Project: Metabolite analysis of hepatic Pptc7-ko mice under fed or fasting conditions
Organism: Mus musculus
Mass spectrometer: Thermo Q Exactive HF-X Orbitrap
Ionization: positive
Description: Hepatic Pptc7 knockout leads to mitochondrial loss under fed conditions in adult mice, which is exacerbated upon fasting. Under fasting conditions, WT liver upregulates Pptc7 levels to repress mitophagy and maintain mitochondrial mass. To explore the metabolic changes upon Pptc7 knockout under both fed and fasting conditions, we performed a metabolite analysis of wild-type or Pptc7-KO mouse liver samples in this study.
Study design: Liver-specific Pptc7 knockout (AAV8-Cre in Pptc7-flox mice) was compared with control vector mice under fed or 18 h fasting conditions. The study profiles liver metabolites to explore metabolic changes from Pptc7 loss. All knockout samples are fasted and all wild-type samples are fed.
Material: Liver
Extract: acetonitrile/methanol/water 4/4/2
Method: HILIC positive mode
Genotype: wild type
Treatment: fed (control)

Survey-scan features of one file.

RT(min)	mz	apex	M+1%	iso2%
11.35	282.100	1.3e6	-	-
11.35	69.034	9.6e5	-	-
11.35	766.516	9.1e5	57	-
11.35	80.050	6.8e5	-	-
11.35	643.091	5.4e5	-	-
11.35	184.090	4.2e5	-	-
11.35	82.066	4.0e5	-	-
11.35	303.154	3.9e5	-	-
11.36	320.170	3.2e6	15	-
11.36	332.170	2.8e6	-	-
11.36	198.052	2.8e6	7	-
11.36	606.084	2.2e6	20	-
11.36	431.118	1.3e6	-	-
11.36	160.097	5.5e5	-	-
11.36	127.087	5.0e5	-	-
11.36	422.035	4.3e5	-	-
11.36	453.100	3.9e5	-	-
11.36	318.154	3.6e5	-	-
11.37	152.070	2.7e6	8	-
11.37	106.086	2.2e6	-	-
11.37	252.107	1.5e6	12	-
11.37	172.071	6.8e5	-	-
11.37	234.097	6.7e5	-	-
11.37	254.018	4.8e5	-	-
11.38	134.117	2.1e6	-	-
11.38	90.055	1.7e6	-	-
11.38	116.071	1.2e6	-	-
11.38	148.097	8.6e5	-	-
11.38	274.187	5.6e5	-	-
11.38	260.026	4.0e5	-	-
11.38	309.129	3.8e5	-	-
11.39	236.095	3.6e5	-	-
11.40	276.155	3.4e6	13	-
11.40	288.144	2.9e6	14	-
11.40	306.075	1.9e6	-	-
11.40	655.169	1.7e6	30	14
11.40	116.107	5.7e5	-	-
11.41	258.110	2.0e6	10	-
11.41	274.274	9.5e5	-	-
11.41	120.102	9.4e5	-	-
11.41	118.123	7.6e5	-	-
11.41	85.029	7.2e5	-	-
11.41	340.080	6.3e5	-	-
11.41	272.017	5.9e5	-	-
11.41	397.102	4.1e5	-	-
11.43	288.952	5.8e5	-	-
11.43	664.171	4.9e5	-	-
11.43	289.899	4.9e5	-	-
11.44	90.055	1.8e6	-	-
11.44	368.136	1.1e6	-	-
11.44	376.196	1.0e6	18	-
11.44	104.993	8.8e5	-	-
11.44	302.232	7.4e5	24	-
11.44	231.086	7.1e5	-	-
11.44	111.044	5.9e5	-	-
11.44	213.075	5.9e5	-	-
11.44	288.289	5.2e5	-	-
11.44	130.123	4.0e5	-	-
11.45	130.159	7.5e5	-	-
11.45	290.478	6.6e5	-	-
11.45	289.836	6.4e5	-	-
11.45	205.053	6.0e5	-	-
11.45	428.176	3.5e5	-	-
11.46	529.987	1.6e6	9	-
11.46	570.998	5.9e5	39	17
11.47	165.051	2.1e6	14	23
11.47	144.982	1.9e6	5	44
11.47	304.138	1.2e6	15	35
11.47	206.077	6.7e5	-	-
11.47	120.081	4.6e5	-	-
11.47	140.002	4.4e5	-	-
11.48	222.055	1.4e6	-	-
11.48	721.506	9.9e5	51	17
11.48	225.207	9.6e5	-	-
11.48	708.511	6.7e5	-	-
11.48	120.048	6.6e5	-	-
11.48	249.071	5.9e5	-	-
11.48	230.248	5.7e5	-	-
11.48	337.124	3.6e5	-	-
11.49	324.059	3.8e6	10	-
11.49	114.092	3.1e6	7	-
11.49	111.055	1.8e6	8	-
11.49	112.051	1.5e6	-	-
11.49	346.040	9.4e5	-	-
11.49	101.071	8.4e5	-	-
11.49	157.074	5.2e5	-	-
11.49	469.049	3.9e5	-	-
11.49	227.113	3.6e5	-	-
11.50	88.076	4.1e6	6	-
11.50	106.087	3.0e6	-	-
11.50	86.061	8.5e5	-	-
11.50	170.081	3.8e5	-	-
11.50	96.081	3.4e5	-	-
11.51	74.097	2.2e6	-	-
11.51	90.092	5.8e5	-	-
11.51	108.056	5.2e5	-	-
11.51	113.107	3.7e5	-	-
11.51	103.087	3.4e5	-	-
11.52	105.043	3.0e6	-	-
11.52	314.123	1.8e6	15	-
11.52	132.065	1.6e6	5	4
11.52	109.029	1.0e6	-	-
11.52	283.019	6.7e5	-	-
11.52	114.055	5.9e5	-	-
11.52	243.026	5.7e5	-	-
11.53	100.087	3.9e6	5	-
11.53	160.133	3.5e5	-	-
11.54	100.076	1.6e6	-	-
11.54	292.114	3.6e5	-	-
11.55	172.071	1.4e6	7	-
11.56	219.005	3.7e6	9	-
11.56	237.015	2.3e6	6	-
11.56	313.029	1.4e6	7	-
11.56	252.144	1.1e6	11	-
11.56	273.036	1.1e6	-	-
11.56	104.993	1.1e6	-	-
11.56	85.029	5.2e5	-	-
11.56	140.994	4.5e5	-	-
11.56	335.011	3.6e5	-	-
11.58	276.441	6.5e5	-	-
11.58	217.070	4.9e5	-	-
11.58	275.843	4.8e5	-	-
11.59	212.043	4.0e6	5	-
11.59	112.051	2.3e6	-	-
11.59	124.087	1.3e6	-	-
11.59	90.055	1.3e6	-	-
11.59	72.081	6.4e5	-	-
11.59	292.138	6.3e5	-	-
11.59	220.118	5.3e5	-	-
11.59	83.050	3.7e5	-	-
11.59	275.024	3.4e5	-	-
11.60	114.066	3.1e6	6	-
11.60	320.170	3.1e6	16	-
11.60	120.066	1.7e6	-	-
11.60	132.077	1.5e6	-	-
11.60	424.101	1.5e6	16	-
11.60	247.093	1.4e6	11	-
11.60	142.086	1.1e6	-	-
11.60	727.122	1.0e6	26	-
11.60	346.040	9.7e5	-	-
11.60	229.118	5.2e5	-	-
11.60	780.530	5.0e5	60	-
11.60	687.116	4.8e5	-	-
11.60	247.128	3.8e5	-	-
11.61	386.046	3.6e6	11	-
11.61	288.253	6.1e5	-	-
11.61	460.268	4.6e5	-	-
11.61	213.123	3.8e5	-	-
11.62	214.107	3.8e6	12	-
11.62	340.159	7.6e5	16	-
11.62	915.192	6.9e5	-	-
11.62	640.196	4.6e5	-	-
11.62	442.042	4.6e5	-	-
11.63	299.121	1.7e6	-	-
11.63	190.143	7.4e5	-	-
11.63	289.113	5.1e5	-	-
11.64	336.165	3.8e6	15	-
11.64	86.097	1.0e6	-	-
11.64	621.167	7.1e5	-	-
11.64	234.053	6.9e5	-	-
11.64	247.165	5.5e5	-	-
11.64	257.891	5.1e5	-	-
11.65	258.379	2.6e6	11	-
11.65	257.838	2.3e6	-	-
11.65	266.105	1.3e6	-	-
11.65	400.051	8.5e5	-	-
11.65	326.123	7.3e5	-	-
11.65	256.007	4.0e5	-	-
11.66	124.999	2.4e6	-	-
11.66	257.098	9.9e5	-	-
11.66	318.076	9.8e5	-	-
11.66	166.026	7.4e5	-	-
11.66	556.200	7.2e5	-	-
11.66	593.190	5.9e5	-	-
11.66	362.083	5.3e5	-	-
11.66	378.068	5.0e5	-	-
11.67	243.026	8.8e5	-	-
11.67	98.984	6.7e5	-	-
11.67	380.154	5.8e5	-	-
11.67	635.170	5.1e5	-	-
11.67	278.102	4.3e5	-	-
11.68	296.066	2.9e6	11	-
11.68	221.018	1.6e6	-	-
11.68	557.193	6.0e5	-	-
11.69	555.197	2.9e6	-	-
11.69	86.097	9.9e5	-	-
11.69	566.230	5.3e5	-	-
11.69	240.099	4.0e5	-	-
11.69	657.152	3.6e5	-	-
11.70	125.000	1.5e6	-	-
11.70	414.064	1.4e6	15	-
11.70	374.144	1.3e6	15	-
11.70	218.984	4.2e5	-	-
11.70	645.130	4.1e5	-	-
11.71	263.124	4.6e5	-	-
11.71	175.107	3.9e5	-	-
11.72	344.146	2.1e6	14	-
11.72	354.139	1.4e6	16	-
11.72	142.948	1.2e6	-	-
11.72	134.081	4.5e5	-	-
11.73	247.093	1.3e6	-	-
11.73	191.066	7.9e5	-	-
11.73	101.071	7.7e5	-	-
11.73	708.510	7.5e5	50	14
11.73	146.019	6.8e5	-	-
11.73	183.974	5.7e5	-	-
11.73	460.269	5.7e5	29	-
11.73	116.107	5.0e5	-	-
11.73	205.082	4.9e5	-	-
11.74	147.076	2.7e6	-	-
11.74	74.097	2.0e6	-	-
11.74	104.993	1.2e6	-	-
11.74	142.086	9.2e5	-	-
11.74	90.092	6.5e5	-	-
11.74	159.113	5.2e5	-	-
11.74	157.061	3.7e5	-	-
11.75	88.076	4.2e6	5	-
11.75	105.043	2.7e6	-	-
11.75	106.086	2.2e6	-	-
11.75	231.097	2.0e6	11	-
11.75	144.982	1.6e6	5	-
11.75	111.055	1.4e6	6	-
11.75	69.045	5.0e5	-	-
11.77	100.087	2.9e6	5	-
11.77	229.154	2.3e6	-	-
11.77	108.056	7.6e5	-	-
11.77	262.141	7.3e5	-	-
11.77	116.107	5.6e5	-	-
11.77	444.031	4.5e5	-	-
11.77	689.210	4.0e5	41	-
11.77	339.121	3.4e5	-	-
11.77	314.136	3.4e5	-	-
11.77	215.139	3.4e5	-	-
11.77	556.137	1.6e6	16	9
11.77	225.015	1.6e6	-	-
11.77	127.039	1.3e6	10	-
11.77	283.018	1.2e6	-	-
11.77	357.212	1.2e6	-	-
11.77	278.063	7.8e5	-	-
11.77	654.185	6.7e5	33	-
11.77	140.010	5.7e5	-	-
11.77	207.005	4.8e5	-	-
11.77	129.066	4.4e5	-	-
11.77	261.418	4.2e5	-	-
11.77	684.254	4.0e5	22	-
11.79	120.081	3.8e5	-	-
11.80	138.058	1.8e6	4	-
11.80	229.118	8.6e5	10	-
11.80	429.186	7.0e5	21	-
11.80	120.048	6.9e5	-	-
11.80	360.141	6.1e5	-	-
11.80	148.097	5.0e5	-	-
11.80	249.144	3.9e5	-	-
11.80	213.123	3.4e5	-	-
11.81	511.096	1.4e6	13	-
11.81	691.062	9.9e5	28	40
11.81	286.139	4.1e5	-	-
11.81	171.113	3.5e5	-	-
11.82	673.069	1.2e6	27	20
11.82	101.071	5.9e5	-	-
11.82	527.070	4.3e5	-	-
11.83	360.128	5.4e5	-	-
11.83	199.999	4.7e5	-	-
11.83	308.081	4.1e5	24	-
11.84	484.116	1.6e6	23	7
11.84	744.081	1.1e6	22	7
11.84	170.092	1.1e6	8	-
11.84	568.137	7.2e5	24	-
11.84	242.115	4.7e5	-	-
11.84	565.137	4.6e5	24	-
11.84	280.138	3.8e5	-	-
11.85	110.071	3.5e6	6	-
11.85	134.081	1.6e6	-	-
11.85	707.033	9.4e5	32	67
11.85	130.086	7.8e5	-	-
11.85	471.139	7.1e5	19	-
11.85	250.051	6.6e5	9	-
11.85	241.154	5.3e5	-	-
11.85	561.197	4.8e5	33	-
11.86	296.065	4.4e6	10	6
11.86	231.170	1.6e6	11	-
11.87	689.070	3.3e6	24	-
11.87	673.097	1.3e6	24	21
11.87	225.207	9.0e5	14	-
11.87	711.053	7.7e5	23	27
11.88	727.026	1.3e6	23	34
11.88	764.981	3.8e5	29	51
11.92	311.101	5.8e5	-	-
11.93	176.894	7.3e5	-	-
11.93	291.129	4.8e5	-	-
11.96	453.167	1.1e6	28	-
11.96	152.022	3.9e5	-	-
11.97	200.068	8.6e5	-	-
11.97	214.850	8.1e5	-	-
11.97	703.412	8.0e5	37	-
11.97	348.806	4.8e5	15	-
11.98	231.988	6.3e5	-	-
11.98	294.929	3.8e5	-	-
11.98	192.906	3.4e5	-	-
11.99	81.988	2.2e6	-	-
11.99	237.891	1.8e6	-	-
11.99	394.042	1.6e6	12	12
11.99	310.828	8.5e5	-	-
11.99	392.906	5.4e5	-	-
11.99	386.816	5.2e5	-	-
11.99	348.027	4.3e5	-	-
11.99	582.716	3.5e5	44	59
12.00	139.914	4.2e6	3	16
12.00	212.851	4.1e6	-	-
12.00	290.883	3.5e6	5	27
12.00	372.829	2.3e6	5	33
12.00	96.928	1.6e6	-	-
12.00	238.913	1.5e6	-	-
12.00	470.806	9.6e5	-	-
12.00	724.801	9.2e5	20	65
12.00	334.873	9.0e5	-	-
12.00	532.844	8.1e5	-	-
12.00	484.793	7.7e5	16	40
12.00	708.827	6.6e5	21	62
12.00	318.878	6.6e5	-	-
12.00	408.805	6.5e5	-	-
12.00	122.925	6.2e5	-	-
12.00	630.826	5.3e5	-	-
12.00	433.845	5.3e5	23	44
12.00	666.758	5.2e5	-	-
12.00	582.770	5.0e5	24	58
12.00	220.901	4.7e5	-	-
12.00	486.837	4.5e5	-	-
12.00	492.019	4.4e5	-	-
12.00	799.385	4.3e5	-	-
12.00	531.823	4.3e5	39	58
12.00	680.746	4.2e5	-	-
12.00	822.778	4.1e5	-	-
12.00	530.826	4.1e5	-	-
12.00	446.783	4.1e5	-	-
12.00	472.803	4.0e5	-	-
12.00	629.800	4.0e5	52	-
12.00	778.724	3.8e5	-	-
12.00	114.893	3.8e5	-	-
12.01	336.889	1.6e6	8	8
12.01	250.884	1.3e6	-	-
12.01	112.896	1.3e6	-	-
12.01	335.868	1.2e6	23	24
12.01	140.936	1.1e6	-	-
12.01	612.850	9.5e5	17	-
12.01	544.760	5.3e5	22	54
12.01	434.867	4.8e5	-	-
12.01	121.016	3.4e5	-	-
12.03	137.333	3.4e5	-	-
12.04	610.850	2.3e6	13	-
12.04	552.808	4.3e5	-	-
12.04	308.849	3.9e5	-	-
12.04	239.889	3.9e5	-	-
12.04	136.549	3.4e5	-	-
12.05	250.051	1.9e6	10	-
12.05	356.855	1.2e6	-	-
12.05	156.042	1.1e6	-	-
12.05	454.831	5.5e5	-	-
12.05	692.853	4.8e5	-	-
12.05	320.915	4.2e5	-	-
12.05	310.850	3.9e5	-	-
12.05	650.785	3.5e5	-	-
12.06	594.876	1.4e6	15	35
12.06	214.084	9.6e5	8	-
12.06	319.894	5.4e5	21	26
12.06	138.919	5.3e5	-	-
12.06	358.853	3.6e5	-	-
12.07	496.900	3.2e6	11	30
12.07	274.909	2.2e6	4	20
12.07	578.903	1.2e6	-	-
12.07	676.879	3.8e5	-	-
12.07	536.834	3.6e5	-	-
12.07	378.069	3.5e5	-	-
12.08	438.858	5.5e5	-	-
12.09	196.878	1.3e6	-	-
12.09	221.917	4.5e5	-	-
12.10	480.926	2.6e6	14	23
12.10	340.881	1.4e6	-	-
12.10	176.128	8.5e5	9	-
12.11	422.884	5.7e5	-	-
12.12	78.956	2.0e6	-	-
12.12	158.922	1.1e6	-	-
12.13	324.907	2.2e6	6	12
12.13	258.935	2.1e6	6	14
12.13	562.929	1.5e6	11	-
12.13	161.993	1.4e6	7	-
12.13	123.941	7.8e5	-	-
12.13	586.889	4.9e5	-	-
12.13	504.887	4.5e5	-	-
12.13	303.920	4.5e5	-	-
12.13	660.906	4.1e5	-	-
12.13	234.910	4.0e5	-	-
12.14	546.955	2.8e6	13	13
12.14	180.904	1.5e6	-	-
12.14	628.958	1.4e6	18	16
12.14	406.910	1.1e6	-	-
12.14	488.913	7.4e5	-	-
12.14	644.931	7.3e5	17	27
12.14	710.960	6.3e5	17	-
12.14	262.907	5.4e5	-	-
